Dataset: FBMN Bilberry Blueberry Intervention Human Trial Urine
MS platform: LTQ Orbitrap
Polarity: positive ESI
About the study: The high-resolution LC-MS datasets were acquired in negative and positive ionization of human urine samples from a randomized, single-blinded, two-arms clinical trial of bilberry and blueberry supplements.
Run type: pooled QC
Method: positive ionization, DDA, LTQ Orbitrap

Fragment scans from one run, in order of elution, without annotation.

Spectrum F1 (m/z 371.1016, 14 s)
mz = [94.9679, 116.0696, 143.0383, 156.9843, 162.8898, 170.9804, 173.9532, 191.7746, 199.9350, 200.8356, 207.8570, 225.2874, 257.2531, 263.0685, 283.2887, 307.6885, 314.9829, 323.9862, 341.2699, 341.3254, 353.2143, 355.0702]
intensity = [5.7, 4.2, 12.1, 6.6, 5.2, 5.9, 4.4, 13.8, 8.2, 17.6, 9.6, 4.6, 5.9, 14.3, 4.9, 7.5, 6.2, 5.2, 7.3, 39.9, 6.0, 100.0]

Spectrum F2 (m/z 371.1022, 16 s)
mz = [143.0446, 156.9915, 191.7836, 199.9344, 200.8347, 207.8627, 263.0759, 307.7043, 314.6819, 314.7106, 314.7991, 314.9548, 341.2836, 341.3254, 341.3953, 341.8628, 355.0695]
intensity = [14.0, 6.6, 13.6, 10.5, 15.9, 9.8, 17.6, 9.8, 6.7, 6.5, 7.5, 6.3, 41.2, 10.6, 6.3, 6.7, 100.0]

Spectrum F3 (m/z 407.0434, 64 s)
mz = [143.0402, 144.9430, 161.8762, 163.8262, 164.1862, 173.0789, 173.1309, 182.9564, 191.7777, 199.9299, 200.8337, 207.8470, 214.8408, 215.0165, 216.8700, 231.0842, 263.0572, 279.1500, 314.8203, 315.0189, 327.3294, 341.2896, 341.3951, 353.2226, 389.0175, 404.3337]
intensity = [18.3, 7.5, 6.0, 5.9, 7.7, 8.0, 5.4, 7.2, 16.6, 10.0, 18.1, 7.7, 9.5, 70.2, 5.6, 100.0, 13.2, 7.3, 10.5, 6.0, 6.6, 40.0, 6.2, 7.5, 13.6, 6.5]

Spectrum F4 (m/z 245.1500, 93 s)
mz = [70.9212, 76.9223, 86.0965, 94.9662, 95.9618, 125.8723, 132.0654, 143.0379, 156.9844, 170.9841, 173.0748, 186.0586, 191.7734, 196.0424, 199.9312, 200.8337, 207.8467, 214.0532, 217.1009, 227.0852, 237.0547]
intensity = [2.7, 2.1, 2.8, 2.2, 1.6, 1.4, 100.0, 4.5, 2.2, 2.8, 2.2, 5.8, 3.6, 3.0, 3.0, 5.4, 3.1, 26.9, 4.6, 13.4, 1.7]

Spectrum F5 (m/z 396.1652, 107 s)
mz = [143.0351, 151.0615, 156.9863, 191.1932, 191.7718, 199.9342, 200.8339, 220.1191, 263.0622, 283.1038, 307.6854, 314.7220, 314.7812, 314.8454, 314.9760, 341.1685, 341.2711, 341.3038, 341.3910, 348.9525, 378.1396]
intensity = [5.6, 68.3, 2.1, 2.0, 5.7, 3.4, 7.0, 4.1, 4.1, 100.0, 2.7, 2.6, 2.9, 3.2, 2.7, 3.0, 17.1, 3.1, 2.8, 2.7, 30.7]

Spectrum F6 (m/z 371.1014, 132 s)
mz = [94.9689, 143.0414, 147.8142, 191.7787, 199.9314, 200.8336, 201.0306, 211.0909, 263.0699, 307.6973, 314.7741, 314.9075, 340.6826, 341.1874, 341.2960, 341.4059, 348.9464, 353.2227, 355.0698]
intensity = [4.4, 10.9, 4.1, 10.7, 6.5, 10.7, 4.0, 4.5, 10.6, 7.9, 6.4, 4.7, 3.5, 7.2, 33.3, 5.3, 4.8, 4.4, 100.0]

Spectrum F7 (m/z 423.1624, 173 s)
mz = [143.0394, 151.0730, 157.0001, 162.0077, 190.8210, 191.7767, 200.8320, 207.8512, 247.1305, 263.0585, 286.0740, 307.6929, 314.7256, 314.7612, 314.7989, 314.8651, 314.8969, 314.9972, 315.0352, 341.2857, 341.3362, 353.2058]
intensity = [3.1, 35.6, 1.8, 1.5, 1.7, 3.3, 3.9, 2.8, 100.0, 3.9, 1.8, 2.4, 1.6, 2.3, 2.1, 2.1, 1.7, 1.6, 1.8, 13.0, 2.7, 1.8]

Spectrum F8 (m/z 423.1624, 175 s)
mz = [115.9544, 134.0462, 143.0384, 151.0728, 156.9859, 168.0451, 180.1437, 191.7741, 199.9322, 200.8364, 207.8579, 247.1303, 263.0703, 266.2682, 283.1972, 314.7410, 314.8932, 314.9416, 315.0614, 341.2941, 348.9251, 353.2101]
intensity = [1.4, 2.8, 4.5, 33.9, 2.1, 1.7, 1.9, 4.5, 2.3, 4.6, 3.2, 100.0, 4.0, 1.7, 1.7, 2.4, 2.4, 2.3, 2.8, 12.0, 2.1, 2.0]

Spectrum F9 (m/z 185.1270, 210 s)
mz = [110.0645, 125.1073, 126.0913, 143.0435]
intensity = [16.1, 100.0, 79.5, 16.9]

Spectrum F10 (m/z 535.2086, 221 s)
mz = [191.0895, 192.0957, 193.1020, 209.1228, 210.1286, 283.6849, 341.2644, 467.6790]
intensity = [6.7, 26.9, 12.0, 1.5, 100.0, 1.4, 2.1, 1.4]

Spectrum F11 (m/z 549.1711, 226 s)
mz = [141.0689, 143.0327, 151.8604, 156.9790, 170.9820, 188.0707, 199.9298, 200.8305, 205.0974, 207.8555, 263.0679, 307.6819, 314.8516, 314.9664, 315.1290, 341.2675, 348.9432, 353.2050, 467.6753, 474.9470]
intensity = [6.7, 13.4, 6.1, 6.9, 5.9, 69.6, 10.5, 17.4, 100.0, 7.6, 14.0, 9.9, 8.2, 7.0, 6.3, 50.0, 8.0, 10.3, 36.6, 16.2]

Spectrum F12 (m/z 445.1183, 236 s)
mz = [127.9994, 143.0378, 143.0652, 156.8647, 190.8266, 191.2336, 199.9283, 200.8283, 200.9097, 204.0106, 207.8564, 251.7780, 254.0007, 263.0698, 299.7885, 314.8434, 314.8828, 341.0179, 341.1916, 341.3026, 341.3521, 341.4085, 348.9489, 353.2797, 359.0288, 391.1818, 428.7660, 429.0888]
intensity = [5.7, 8.8, 5.6, 5.7, 4.7, 4.6, 9.1, 12.0, 4.9, 5.5, 10.3, 6.9, 4.6, 11.0, 5.3, 8.1, 8.2, 9.9, 7.3, 36.3, 12.2, 6.4, 6.4, 8.9, 9.9, 5.4, 5.1, 100.0]

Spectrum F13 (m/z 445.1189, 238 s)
mz = [143.0398, 156.9859, 170.9859, 190.8030, 191.7767, 199.9274, 200.8288, 207.8579, 211.0952, 263.0714, 307.6932, 311.0652, 314.7031, 314.8794, 341.0143, 341.1753, 341.2955, 341.3374, 429.0888, 439.1834]
intensity = [12.2, 6.0, 5.5, 5.5, 15.1, 10.7, 14.6, 8.0, 6.6, 11.3, 9.5, 4.3, 5.2, 7.4, 6.3, 6.9, 30.1, 12.3, 100.0, 5.5]

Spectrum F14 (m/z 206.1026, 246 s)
mz = [51.9697, 143.0328, 147.0954, 156.9803, 160.0386, 178.0501, 178.0863, 188.0343, 189.0758, 191.7681, 199.9264, 200.8314]
intensity = [11.8, 32.5, 10.8, 12.4, 16.4, 42.5, 13.2, 100.0, 31.1, 30.0, 17.8, 30.2]

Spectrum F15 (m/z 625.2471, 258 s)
mz = [173.0745, 191.1042, 199.9222, 200.8280, 237.9599, 263.0563, 283.6850, 287.1629, 314.6624, 314.7445, 314.7843, 314.8245, 314.9055, 341.3196, 348.9298, 353.2126, 400.8913, 401.3362, 409.2447, 449.2145, 467.5267, 467.6760, 467.8526, 474.9217, 480.7609, 554.7693, 561.4360, 616.9439]
intensity = [5.4, 7.6, 5.0, 5.8, 2.1, 3.5, 10.6, 6.0, 2.4, 2.6, 2.5, 2.2, 2.3, 16.3, 4.1, 8.9, 2.1, 2.0, 2.0, 100.0, 3.2, 10.4, 2.4, 4.4, 12.9, 2.1, 2.8, 2.4]

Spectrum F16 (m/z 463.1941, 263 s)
mz = [143.0351, 154.8193, 156.9823, 191.1043, 191.7699, 199.9245, 200.8324, 207.8564, 209.9088, 263.0674, 279.8336, 283.6848, 287.1618, 302.8028, 314.7210, 314.8047, 314.8309, 314.8764, 314.9435, 315.0401, 325.8190, 341.2586, 341.3125, 369.4272]
intensity = [6.4, 1.9, 2.9, 33.4, 7.1, 5.0, 6.8, 3.4, 2.1, 6.3, 2.6, 13.8, 100.0, 2.6, 2.4, 3.3, 2.1, 2.6, 2.3, 2.7, 2.5, 3.0, 19.4, 2.2]

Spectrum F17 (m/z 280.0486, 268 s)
mz = [143.0349, 191.7703, 200.0916, 200.8313, 206.1518, 207.8562, 263.0663]
intensity = [17.9, 17.2, 100.0, 18.7, 11.2, 10.8, 20.3]

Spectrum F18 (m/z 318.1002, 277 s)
mz = [143.0370, 143.0703, 156.9824, 179.8669, 191.7732, 199.9260, 200.8309, 207.8491, 263.0605, 279.7414, 298.1297, 299.9357, 307.6868, 314.6867, 314.8782, 315.0376]
intensity = [12.1, 100.0, 5.5, 5.0, 8.4, 10.3, 14.6, 11.7, 14.1, 5.7, 6.1, 4.9, 12.4, 9.6, 10.8, 5.2]

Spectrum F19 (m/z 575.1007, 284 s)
mz = [156.9865, 170.9726, 191.7757, 199.9278, 200.8301, 204.0003, 207.8569, 209.0991, 213.8690, 263.0677, 280.1053, 281.8072, 287.1414, 300.8841, 307.6925, 310.0202, 314.7891, 320.0829, 341.2251, 341.3283, 353.2166, 399.0682, 440.5048, 467.6739, 474.9251, 572.1494]
intensity = [6.3, 4.9, 11.8, 9.5, 11.4, 4.0, 9.7, 4.6, 4.2, 10.3, 4.4, 4.6, 5.2, 5.3, 8.7, 25.7, 7.7, 37.0, 5.0, 34.2, 7.8, 100.0, 4.2, 27.9, 11.0, 25.0]

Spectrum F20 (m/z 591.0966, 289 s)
mz = [156.9850, 173.0762, 191.7743, 199.9258, 200.8286, 207.8474, 263.0575, 283.0383, 307.6881, 314.7878, 314.9666, 341.1793, 341.2888, 348.9071, 389.4368, 410.0696, 412.0360, 437.0956, 467.6564, 467.7970, 474.8989, 482.4177, 503.1626, 529.1387, 547.1534, 572.1515, 573.1387, 574.1419]
intensity = [7.7, 6.3, 13.8, 10.8, 17.8, 11.8, 14.5, 7.4, 7.8, 8.8, 8.3, 8.6, 47.1, 6.2, 6.0, 9.6, 100.0, 21.1, 26.8, 6.9, 8.7, 6.3, 13.3, 8.6, 22.2, 32.6, 55.5, 7.8]

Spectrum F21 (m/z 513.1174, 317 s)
mz = [143.0382, 191.7737, 199.8424, 199.9273, 200.8301, 205.8118, 207.8502, 236.7827, 240.8053, 245.0636, 250.2570, 258.1002, 263.0625, 277.7706, 283.6847, 314.6591, 314.7495, 314.8950, 337.0858, 341.2829, 348.9364, 353.2107, 369.8460, 434.1330, 467.6627, 474.9336, 495.1085]
intensity = [4.2, 3.7, 1.3, 2.4, 4.7, 1.5, 2.4, 1.5, 1.6, 1.6, 1.5, 69.0, 4.0, 1.5, 8.3, 1.6, 2.9, 2.0, 100.0, 12.4, 2.0, 2.2, 1.5, 2.3, 8.1, 2.6, 5.2]

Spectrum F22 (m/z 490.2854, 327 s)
mz = [124.9430, 139.1587, 143.0415, 156.9883, 173.0824, 191.7777, 199.9308, 200.8338, 204.0880, 207.8595, 234.7608, 263.0740, 268.2850, 307.6978, 314.7894, 341.3282, 348.9400, 353.2230, 354.0535, 383.8333, 462.3689, 467.6875, 473.2595, 474.9403]
intensity = [6.7, 6.1, 21.8, 10.9, 6.9, 17.0, 15.8, 18.8, 7.0, 12.2, 6.5, 22.5, 6.8, 11.1, 7.1, 58.2, 8.2, 8.9, 9.1, 7.2, 7.3, 40.8, 100.0, 16.5]

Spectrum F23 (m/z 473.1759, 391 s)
mz = [143.1779, 143.1886, 191.9659, 199.9211, 200.8260, 207.8519, 215.1434, 239.7967, 240.8684, 251.1277, 263.0652, 269.2258, 279.2109, 281.2277, 296.1870, 297.1457, 297.2217, 314.8889, 315.0162, 315.2327, 341.2309, 341.3362, 343.6831, 348.9568, 360.4137, 455.2427, 461.5574, 467.6693]
intensity = [9.9, 12.8, 9.1, 6.9, 14.9, 6.1, 13.1, 10.3, 5.7, 15.4, 15.9, 13.8, 65.7, 7.8, 5.7, 15.6, 100.0, 8.3, 6.2, 19.5, 9.9, 39.4, 6.5, 6.1, 6.5, 49.5, 5.8, 26.7]

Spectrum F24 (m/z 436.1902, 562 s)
mz = [127.8320, 143.0495, 151.9901, 173.0861, 173.0939, 187.7885, 190.7787, 190.8545, 199.9220, 200.8228, 207.8484, 219.1900, 242.8736, 263.0567, 281.8632, 281.9969, 319.2131, 319.2272, 339.6572, 341.2426, 341.2977, 341.3527, 348.9566, 353.2235, 385.9601, 392.1983, 393.2037, 414.1006]
intensity = [3.2, 4.5, 3.5, 4.3, 4.6, 4.1, 9.9, 8.8, 6.2, 10.6, 5.0, 4.1, 3.4, 9.6, 4.0, 3.8, 2.8, 2.8, 3.5, 4.9, 5.4, 29.1, 4.3, 7.2, 3.6, 8.4, 100.0, 4.4]

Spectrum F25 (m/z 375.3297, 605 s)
mz = [123.1166, 141.9405, 143.0358, 153.1139, 156.9803, 159.0488, 169.0828, 190.7813, 191.7727, 199.9244, 200.8233, 207.8452, 211.2059, 229.2169, 254.8148, 263.0518, 307.6896, 313.2375, 314.9515, 315.0944, 315.2716, 341.2955, 341.3563, 348.9361, 353.2069]
intensity = [1.9, 1.7, 4.2, 1.4, 1.6, 1.5, 1.6, 2.1, 3.6, 2.8, 5.1, 3.5, 24.3, 2.7, 1.5, 4.3, 2.5, 100.0, 2.3, 2.2, 2.4, 1.9, 13.2, 2.4, 2.5]

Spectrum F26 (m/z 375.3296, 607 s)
mz = [91.9774, 105.0639, 143.0368, 190.7833, 191.7723, 194.0627, 199.9223, 200.8239, 207.8521, 211.2061, 236.9564, 236.9740, 263.0621, 280.0263, 283.2892, 307.6900, 313.2376, 314.8658, 315.0228, 315.1465, 326.3269, 340.9973, 341.1673, 341.2285, 341.3277, 341.3685, 348.0224, 348.9443]
intensity = [1.8, 1.9, 5.4, 2.4, 6.1, 1.9, 3.4, 4.7, 2.8, 27.0, 1.9, 2.0, 3.7, 2.0, 2.1, 2.9, 100.0, 1.8, 3.8, 2.9, 1.9, 1.8, 2.8, 3.8, 9.0, 11.0, 1.7, 3.0]

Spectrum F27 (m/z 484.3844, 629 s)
mz = [143.0352, 156.9821, 190.7813, 191.7701, 199.9252, 200.8241, 207.8545, 211.0423, 245.9291, 263.0653, 273.0733, 307.6779, 314.7930, 314.9052, 315.1024, 341.2342, 341.3582, 461.0373, 467.3583, 467.6699, 474.9609]
intensity = [16.1, 9.9, 7.1, 19.8, 10.2, 19.8, 10.5, 5.9, 6.8, 15.4, 5.5, 11.7, 7.8, 6.4, 6.1, 7.8, 48.4, 5.9, 100.0, 38.0, 14.6]

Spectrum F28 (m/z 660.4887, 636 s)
mz = [190.9709, 199.9260, 200.8218, 207.8533, 229.2179, 237.2312, 263.0675, 263.1973, 273.2424, 314.7393, 314.7791, 314.9068, 314.9456, 315.0212, 315.0755, 328.2246, 341.2462, 341.3000, 341.3559, 353.2036, 467.6722, 474.9626, 503.3085, 555.4041, 572.1246, 612.4359, 617.2480, 643.4634]
intensity = [4.1, 4.7, 9.1, 5.4, 4.2, 3.0, 6.9, 3.4, 6.2, 3.7, 4.1, 3.8, 4.5, 3.5, 5.2, 3.1, 5.0, 3.1, 22.5, 7.0, 16.2, 4.7, 7.7, 5.9, 16.7, 3.0, 3.7, 100.0]

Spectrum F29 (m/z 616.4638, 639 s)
mz = [173.0677, 188.8615, 190.8029, 191.7702, 199.9245, 200.8233, 207.8463, 263.0536, 273.2484, 277.3422, 314.9691, 315.0870, 341.0444, 341.2434, 341.3651, 348.9524, 353.2040, 385.9983, 467.7888, 467.9491, 474.9642, 559.2914, 572.1333, 599.4367, 600.5976]
intensity = [5.4, 5.8, 7.0, 15.8, 9.9, 15.8, 10.4, 14.8, 6.8, 5.3, 12.3, 6.5, 5.8, 8.2, 39.2, 7.5, 8.8, 5.5, 6.7, 6.3, 9.2, 5.7, 30.6, 100.0, 5.4]

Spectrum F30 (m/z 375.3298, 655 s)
mz = [90.9486, 143.0437, 160.9799, 170.9878, 172.1778, 173.0846, 190.7924, 190.8666, 190.9445, 191.0440, 191.7817, 199.9258, 200.8264, 207.8400, 211.2051, 234.0703, 263.0465, 282.2064, 283.8718, 307.7010, 313.2374, 314.9942, 315.1756, 341.2692, 341.3354, 341.3793, 345.0069, 348.9590]
intensity = [5.9, 18.3, 6.1, 9.8, 5.1, 6.6, 8.6, 5.5, 6.7, 6.4, 16.7, 13.2, 17.3, 11.6, 27.6, 6.1, 18.0, 5.9, 7.2, 11.4, 100.0, 11.5, 10.7, 7.6, 9.6, 46.5, 6.1, 7.3]

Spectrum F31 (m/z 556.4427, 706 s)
mz = [143.0375, 190.8057, 191.7724, 192.9223, 199.9220, 200.8232, 207.8501, 263.0608, 283.9010, 307.6904, 314.9695, 341.3735, 353.2104, 375.4123, 459.9534, 467.5728, 467.6597, 474.9464, 539.4160]
intensity = [13.3, 5.9, 12.2, 5.4, 9.9, 14.8, 12.0, 15.0, 5.1, 8.3, 10.7, 42.2, 10.4, 6.8, 5.4, 5.3, 31.9, 11.0, 100.0]
